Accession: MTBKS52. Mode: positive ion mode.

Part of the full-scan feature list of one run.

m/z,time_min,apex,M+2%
130.010,3.66,1.5e1,-
145.930,3.66,1.3e1,-
141.960,3.67,4.8e1,-
111.019,3.67,2.5e1,-
102.093,3.67,9.8e0,-
114.970,3.67,8.3e0,-
449.118,3.68,4.2e1,-
728.220,3.68,6.1e0,-
444.214,3.69,1.6e1,-
112.012,3.69,1.5e1,-
113.965,3.70,5.6e1,-
130.968,3.70,5.1e1,-
147.045,3.70,9.1e0,-
406.169,3.72,2.6e1,-
102.016,3.72,1.3e1,-
236.938,3.73,7.1e0,-
743.186,3.74,2.8e1,-
102.012,3.74,1.4e1,-
115.962,3.74,1.2e1,-
169.974,3.74,8.0e0,-
117.935,3.75,7.1e0,-
110.019,3.75,1.1e1,-
112.015,3.79,1.2e1,-
683.072,3.80,2.5e1,-
1183.241,3.80,1.9e1,-
603.133,3.81,5.8e1,-
680.069,3.81,5.7e1,-
596.171,3.81,3.5e1,-
600.596,3.81,1.3e1,-
677.094,3.81,1.1e1,-
597.144,3.81,4.9e1,-
338.550,3.81,3.3e1,-
1185.249,3.81,3.1e1,-
318.529,3.81,8.1e0,-
682.073,3.82,1.6e1,-
177.059,3.83,9.3e0,-
319.038,3.85,7.2e0,-
406.167,3.86,5.3e1,-
141.958,3.86,4.3e1,-
727.195,3.86,2.9e1,-
408.176,3.86,5.3e1,-
339.538,3.86,7.6e0,-
634.061,3.87,5.7e1,-
564.141,3.87,3.1e1,-
678.079,3.87,6.1e0,-
595.141,3.89,1.4e1,-
568.152,3.90,5.3e1,-
1183.236,3.91,1.4e1,-
407.167,3.92,1.0e1,-
633.139,3.93,4.7e1,-
663.077,3.93,2.1e1,-
710.095,3.93,9.1e0,-
667.067,3.94,3.7e1,-
627.154,3.94,3.6e1,-
333.040,3.94,3.2e1,-
111.020,3.94,2.5e1,-
545.040,3.95,2.8e1,-
625.176,3.95,8.7e0,-
112.011,3.96,1.5e1,-
515.143,3.97,4.7e1,-
186.961,3.97,2.7e1,-
102.013,3.97,1.5e1,-
159.960,3.97,1.1e1,-
177.053,3.98,1.2e1,-
130.007,3.99,1.5e1,-
154.991,3.99,1.2e1,-
141.959,4.01,3.8e1,-
207.141,4.02,1.1e1,-
130.967,4.03,4.4e1,-
100.509,4.03,1.1e1,-
159.965,4.03,8.1e0,-
208.937,4.03,6.1e0,-
141.961,4.03,4.8e1,-
111.022,4.03,2.8e1,-
169.980,4.03,1.3e1,-
145.924,4.03,6.1e0,-
432.266,4.04,1.8e1,-
130.004,4.04,1.1e1,-
664.071,4.06,5.7e1,-
708.072,4.06,2.0e1,-
139.030,4.06,6.1e0,-
330.551,4.07,3.5e1,-
1747.360,4.07,3.5e1,-
603.098,4.07,2.5e1,-
1167.241,4.07,1.4e1,-
1151.272,4.08,3.4e1,-
659.099,4.08,2.6e1,-
570.745,4.08,9.3e0,-
958.133,4.09,3.4e1,-
114.973,4.09,7.1e0,-
436.010,4.10,3.2e1,-
194.502,4.10,8.1e0,-
926.207,4.10,7.6e0,-
701.093,4.11,2.9e1,-
435.028,4.11,1.8e1,-
613.149,4.11,1.3e1,-
293.070,4.12,3.2e1,-
341.488,4.12,1.2e1,-
130.010,4.13,9.6e0,-
151.041,4.14,4.8e1,-
447.100,4.14,1.7e1,-
102.008,4.14,9.1e0,-
407.049,4.14,6.1e0,-
159.100,4.14,1.5e1,-
177.110,4.14,6.7e0,-
102.016,4.15,1.3e1,-
610.267,4.16,2.1e1,-
587.134,4.17,5.2e1,-
592.105,4.18,3.5e1,-
664.064,4.18,3.3e1,-
665.076,4.18,2.1e1,-
635.111,4.18,1.0e1,-
1129.296,4.19,2.3e1,-
141.958,4.19,4.1e1,-
111.982,4.20,1.8e1,-
110.017,4.20,1.3e1,-
181.050,4.21,4.5e1,-
310.523,4.21,6.1e0,-
773.178,4.22,7.8e0,-
102.091,4.23,1.2e1,-
115.967,4.23,1.0e1,-
111.017,4.25,2.7e1,-
114.968,4.25,9.0e0,-
130.969,4.27,4.3e1,-
158.003,4.27,3.1e1,-
128.955,4.29,4.2e1,-
130.010,4.29,1.3e1,-
529.048,4.30,3.1e1,-
1213.275,4.30,2.0e1,-
435.208,4.30,7.1e0,-
449.115,4.30,2.1e1,-
636.232,4.30,1.6e1,-
611.162,4.31,2.9e1,-
143.040,4.32,7.1e0,-
139.982,4.32,6.1e0,-
158.007,4.33,3.1e1,-
171.997,4.33,1.1e1,-
182.982,4.34,1.0e1,-
112.014,4.36,1.7e1,-
130.971,4.38,4.6e1,-
186.958,4.38,2.7e1,-
593.147,4.39,1.8e1,-
115.967,4.39,1.5e1,-
117.934,4.39,6.2e0,-
105.034,4.40,2.2e1,-
169.980,4.40,1.1e1,-
141.956,4.41,4.6e1,-
130.005,4.41,1.2e1,-
820.207,4.42,2.2e1,-
841.119,4.43,4.1e1,-
840.103,4.43,4.0e1,-
1465.287,4.43,2.6e1,-
664.095,4.43,2.5e1,-
1411.346,4.43,2.3e1,-
802.174,4.43,1.9e1,-
630.235,4.43,1.4e1,-
647.156,4.44,5.4e1,-
785.167,4.44,2.4e1,-
790.977,4.44,9.4e0,-
141.964,4.46,4.4e1,-
537.151,4.47,2.7e1,-
102.012,4.47,1.4e1,-
182.978,4.47,1.1e1,-
128.952,4.47,5.3e1,-
579.169,4.47,2.6e1,-
235.178,4.47,1.7e1,-
115.966,4.47,1.7e1,-
159.968,4.48,1.4e1,-
113.963,4.49,5.5e1,-
117.933,4.52,8.1e0,-
802.225,4.52,2.1e1,-
596.165,4.53,3.9e1,-
654.137,4.53,2.2e1,-
715.129,4.54,4.3e1,-
141.959,4.54,4.2e1,-
565.156,4.55,2.5e1,-
564.342,4.55,7.1e0,-
102.094,4.56,1.5e1,-
112.964,4.57,1.2e1,-
579.164,4.58,1.7e1,-
115.961,4.58,9.6e0,-
139.983,4.58,1.0e1,-
110.018,4.59,1.4e1,-
788.202,4.60,2.6e1,-
154.997,4.60,1.0e1,-
112.014,4.61,1.7e1,-
114.965,4.61,8.1e0,-
117.958,4.61,7.9e0,-
186.959,4.62,3.3e1,-
611.160,4.63,1.9e1,-
102.015,4.63,1.7e1,-
130.005,4.63,1.1e1,-
554.213,4.64,1.3e1,-
141.960,4.65,4.6e1,-
107.074,4.65,6.6e0,-
102.089,4.66,1.2e1,-
521.192,4.67,3.1e1,-
137.058,4.67,1.6e1,-
758.192,4.68,4.6e1,-
595.158,4.68,4.5e1,-
111.985,4.68,2.3e1,-
540.249,4.69,1.5e1,-
165.057,4.70,2.4e1,-
114.971,4.70,1.1e1,-
626.188,4.70,9.1e0,-
360.155,4.71,1.8e1,-
111.980,4.72,1.7e1,-
117.939,4.72,8.1e0,-
464.130,4.73,5.1e1,-
375.005,4.73,1.6e1,-
236.940,4.73,9.1e0,-
128.951,4.74,3.8e1,-
158.001,4.74,3.2e1,-
114.977,4.74,8.1e0,-
102.092,4.75,1.9e1,-
316.044,4.75,1.2e1,-
156.969,4.75,9.1e0,-
110.016,4.76,1.6e1,-
448.097,4.76,1.1e1,-
625.186,4.77,1.3e1,-
595.172,4.78,4.1e1,-
145.931,4.78,1.1e1,-
158.006,4.79,2.9e1,-
117.935,4.79,7.1e0,-
323.070,4.79,6.6e0,-
111.523,4.79,8.1e0,-
128.954,4.80,4.5e1,-
100.509,4.80,1.2e1,-
111.519,4.80,6.1e0,-
578.172,4.81,1.2e1,-
130.009,4.82,1.8e1,-
112.016,4.83,1.9e1,-
184.989,4.83,8.1e0,-
114.972,4.84,1.2e1,-
595.162,4.85,3.7e1,-
678.084,4.85,3.2e1,-
428.076,4.85,3.0e1,-
137.976,4.85,9.1e0,-
823.186,4.86,4.3e1,-
375.002,4.86,3.5e1,-
833.202,4.86,2.4e1,-
1625.339,4.87,2.5e1,-
812.664,4.87,2.0e1,-
745.224,4.87,9.2e0,-
776.737,4.88,1.9e1,-
413.061,4.89,2.7e1,-
649.084,4.89,2.7e1,-
414.057,4.89,2.1e1,-
405.081,4.90,1.2e1,-
385.128,4.91,4.6e1,-
126.965,4.91,7.1e0,-
595.170,4.93,3.3e1,-
156.964,4.94,9.1e0,-
117.936,4.94,8.1e0,-
158.004,4.95,3.5e1,-
607.141,4.95,8.1e0,-
143.045,4.95,6.2e0,-
141.959,4.96,4.5e1,-
130.008,4.96,1.7e1,-
117.960,4.96,6.1e0,-
112.961,4.96,1.5e1,-
128.951,4.97,5.2e1,-
102.014,4.98,1.6e1,-
182.191,4.99,5.5e1,-
355.115,4.99,2.4e1,-
183.189,4.99,6.1e0,-
671.190,5.01,3.6e1,-
772.200,5.01,2.2e1,-
115.958,5.01,1.3e1,-
110.021,5.01,1.9e1,-
594.271,5.01,1.9e1,-
171.992,5.01,1.0e1,-
169.974,5.02,1.0e1,-
569.308,5.05,2.8e1,-
638.189,5.05,1.9e1,-
110.018,5.05,1.7e1,-
128.955,5.08,4.6e1,-
186.958,5.08,3.4e1,-
117.934,5.08,7.1e0,-
596.145,5.09,9.0e0,-
159.956,5.09,7.1e0,-
114.973,5.10,1.0e1,-
347.076,5.11,3.8e1,-
100.508,5.11,1.1e1,-
127.039,5.11,9.8e0,-
177.058,5.12,1.4e1,-
130.008,5.12,1.1e1,-
169.981,5.13,1.4e1,-
569.184,5.14,4.9e1,-
141.960,5.14,4.6e1,-
102.012,5.14,1.2e1,-
201.004,5.14,7.1e0,-
112.017,5.15,1.8e1,-
594.270,5.15,1.5e1,-
130.968,5.16,5.7e1,-
317.031,5.16,5.0e1,-
802.216,5.16,4.3e1,-
100.516,5.16,1.0e1,-
112.957,5.16,9.1e0,-
159.965,5.18,1.3e1,-
588.315,5.18,1.1e1,-
111.983,5.19,1.7e1,-
139.988,5.19,1.3e1,-
115.966,5.20,1.5e1,-
503.193,5.21,1.8e1,-
171.994,5.21,1.3e1,-
158.004,5.22,3.2e1,-
601.179,5.22,1.3e1,-
186.959,5.25,3.7e1,-
102.014,5.25,1.3e1,-
105.036,5.26,1.5e1,-
113.008,5.26,6.5e0,-
235.023,5.26,6.1e0,-
102.093,5.27,1.1e1,-
111.520,5.27,6.1e0,-
145.937,5.28,1.8e1,-
112.962,5.28,1.1e1,-
829.179,5.29,5.5e1,-
102.090,5.29,1.0e1,-
1007.228,5.30,1.3e1,-
139.988,5.30,7.1e0,-
141.963,5.31,3.9e1,-
525.119,5.31,3.8e1,-
522.251,5.31,2.8e1,-
633.079,5.31,2.7e1,-
100.508,5.31,1.0e1,-
354.088,5.32,2.9e1,-
115.963,5.32,1.7e1,-
592.048,5.33,4.8e1,-
169.973,5.34,1.2e1,-
708.084,5.34,8.1e0,-
191.142,5.35,2.8e1,-
133.102,5.35,2.6e1,-
846.205,5.35,2.1e1,-
111.518,5.35,7.1e0,-
424.123,5.36,1.6e1,-
100.512,5.36,1.2e1,-
993.278,5.37,9.1e0,-
112.015,5.40,2.1e1,-
114.972,5.40,1.7e1,-
520.238,5.42,1.5e1,-
117.954,5.42,1.2e1,-
182.971,5.44,1.4e1,-
236.930,5.44,1.2e1,-
100.507,5.45,1.2e1,-
111.980,5.45,2.3e1,-
115.965,5.45,1.7e1,-
158.003,5.46,3.2e1,-
720.215,5.47,1.2e1,-
112.018,5.50,2.4e1,-
516.150,5.53,2.0e1,-
111.520,5.53,8.1e0,-
745.188,5.54,5.3e1,-
331.081,5.54,4.6e1,-
186.957,5.54,3.8e1,-
177.055,5.54,1.1e1,-
139.021,5.54,7.6e0,-
771.210,5.55,1.4e1,-
114.974,5.55,1.2e1,-
760.196,5.55,1.1e1,-
754.248,5.56,4.9e1,-
100.509,5.56,1.1e1,-
124.955,5.56,6.1e0,-
149.956,5.57,7.1e0,-
715.184,5.58,1.9e1,-
154.992,5.59,1.5e1,-
182.973,5.60,1.2e1,-
158.001,5.61,3.2e1,-
171.991,5.61,1.4e1,-
102.088,5.61,9.1e0,-
102.017,5.62,2.1e1,-
139.988,5.63,1.3e1,-
110.019,5.65,1.9e1,-
720.211,5.67,1.8e1,-
130.010,5.67,1.8e1,-
114.966,5.68,1.3e1,-
111.520,5.68,8.1e0,-
803.217,5.69,3.2e1,-
102.090,5.70,1.1e1,-
100.506,5.71,1.0e1,-
117.930,5.71,7.1e0,-
169.980,5.72,2.1e1,-
493.136,5.73,2.0e1,-
116.978,5.73,6.1e0,-
111.983,5.73,1.8e1,-
169.976,5.73,1.5e1,-
143.959,5.73,7.1e0,-
130.969,5.75,5.4e1,-
141.962,5.76,5.1e1,-
773.211,5.78,6.1e0,-
128.955,5.78,5.1e1,-
182.962,5.78,8.1e0,-
149.955,5.79,1.2e1,-
331.081,5.81,4.3e1,-
115.966,5.81,1.7e1,-
186.959,5.82,3.7e1,-
112.957,5.82,1.2e1,-
154.996,5.83,1.8e1,-
130.005,5.83,1.6e1,-
102.091,5.83,9.1e0,-
